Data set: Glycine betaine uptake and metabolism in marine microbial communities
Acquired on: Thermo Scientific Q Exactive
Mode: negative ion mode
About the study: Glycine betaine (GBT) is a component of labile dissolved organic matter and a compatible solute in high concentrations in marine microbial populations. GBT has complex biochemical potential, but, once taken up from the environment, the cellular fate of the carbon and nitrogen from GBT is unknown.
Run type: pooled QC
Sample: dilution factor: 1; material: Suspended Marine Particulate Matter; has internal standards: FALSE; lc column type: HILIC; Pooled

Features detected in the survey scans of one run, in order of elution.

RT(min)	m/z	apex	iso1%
21.23	110.0237	1.2e5	-
21.24	95.0240	6.6e5	-
21.24	107.0434	4.8e5	-
21.24	124.0507	4.6e5	-
21.24	147.0668	3.6e5	-
21.24	69.0082	3.4e5	-
21.24	111.0190	3.3e5	-
21.24	113.0346	2.9e5	-
21.24	94.0287	2.4e5	-
21.24	123.0190	2.2e5	-
21.24	120.0193	2.1e5	-
21.24	67.0290	1.9e5	-
21.24	96.0556	1.9e5	-
21.24	135.0303	1.8e5	-
21.24	84.0192	1.6e5	-
21.24	185.0826	1.5e5	-
21.24	184.0070	1.4e5	-
21.24	92.0495	1.3e5	-
21.24	154.0613	1.2e5	-
21.24	244.0840	1.1e5	-
21.26	175.0620	5.4e5	-
21.26	150.0665	5.2e5	-
21.26	162.0666	4.4e5	-
21.26	65.9972	3.6e5	-
21.26	187.0621	3.5e5	-
21.26	166.0615	2.9e5	-
21.26	140.0457	2.3e5	-
21.26	417.8567	2.3e5	-
21.26	138.0299	2.0e5	-
21.26	88.0029	1.6e5	-
21.26	515.8318	1.5e5	-
21.26	94.0036	1.3e5	-
21.26	177.0413	1.2e5	-
21.26	115.0291	9.9e4	-
21.27	462.8503	1.8e5	-
21.27	98.9657	1.3e5	-
21.27	162.0780	1.0e5	-
21.29	171.0670	6.8e5	-
21.29	123.0554	6.1e5	-
21.29	119.0241	4.6e5	-
21.29	121.0397	4.4e5	-
21.29	160.0509	3.9e5	-
21.29	133.0398	3.5e5	-
21.29	173.0464	3.4e5	-
21.29	216.0889	3.4e5	-
21.29	150.0301	3.3e5	-
21.29	201.0779	3.1e5	-
21.29	146.0715	2.8e5	-
21.29	61.0046	2.7e5	-
21.29	116.0244	2.7e5	-
21.29	144.0559	2.7e5	-
21.29	146.0352	2.7e5	-
21.29	173.0826	2.6e5	-
21.29	60.9787	2.5e5	-
21.29	190.0730	2.4e5	-
21.29	112.9845	2.2e5	-
21.29	228.0890	2.1e5	-
21.29	203.0936	2.1e5	-
21.29	135.0555	1.9e5	-
21.29	178.0616	1.9e5	-
21.29	191.0571	1.9e5	-
21.29	184.0624	1.8e5	-
21.29	161.0826	1.8e5	-
21.29	174.0667	1.7e5	-
21.29	176.0461	1.7e5	-
21.29	151.0505	1.6e5	-
21.29	156.0560	1.5e5	-
21.29	164.0823	1.5e5	-
21.29	225.0894	1.4e5	-
21.29	229.0844	1.2e5	-
21.29	213.0888	1.2e5	-
21.29	172.0510	1.2e5	-
21.29	203.0573	9.8e4	-
21.29	255.1005	8.1e4	-
21.31	202.0732	3.2e5	-
21.31	164.0458	2.4e5	-
21.31	146.0545	1.4e5	-
21.32	61.0359	3.1e5	-
21.32	100.0393	1.3e5	-
21.35	180.9575	6.5e5	-
21.35	156.9424	6.5e5	-
21.35	140.9647	4.7e5	-
21.37	60.8696	6.8e5	-
21.38	266.9295	2.6e5	-
21.38	200.9570	2.2e5	-
21.38	129.0912	1.8e5	-
21.38	143.0706	1.1e5	-
21.40	352.8945	2.9e5	-
21.40	196.9352	2.0e5	-
21.41	222.9148	5.5e5	-
21.41	262.9078	4.7e5	-
21.41	61.0272	4.0e5	-
21.41	312.9029	3.1e5	-
21.41	137.9396	1.1e5	-
21.43	246.9301	5.4e5	-
21.43	328.8797	3.6e5	-
21.43	60.9668	3.4e5	-
21.43	60.9567	3.2e5	-
21.43	61.0056	2.5e5	-
21.43	180.9258	1.9e5	-
21.43	213.0731	1.6e5	-
21.43	182.9552	1.4e5	-
21.43	134.9847	1.4e5	-
21.43	105.9348	9.8e4	-
21.44	250.9207	3.3e5	-
21.44	394.8518	3.2e5	-
21.44	82.9738	2.1e5	-
21.46	291.8958	5.1e5	-
21.46	303.9029	4.9e5	-
21.46	417.8567	3.4e5	-
21.46	81.0140	2.2e5	-
21.46	434.8439	2.2e5	-
21.46	246.8981	2.1e5	-
21.46	418.8669	2.0e5	-
21.46	270.9428	1.8e5	-
21.47	286.9229	2.8e5	-
21.47	283.9066	2.0e5	-
21.49	356.8853	5.2e5	-
21.49	397.8598	3.6e5	-
21.49	311.8919	2.7e5	-
21.49	686.2781	1.6e5	-
21.50	825.7295	5.3e5	-
21.50	364.8739	5.0e5	-
21.50	601.8050	4.3e5	-
21.50	456.8350	3.8e5	-
21.50	409.8674	3.6e5	-
21.50	420.8648	3.4e5	-
21.50	362.8918	3.1e5	-
21.50	674.7985	3.0e5	-
21.50	560.8176	3.0e5	-
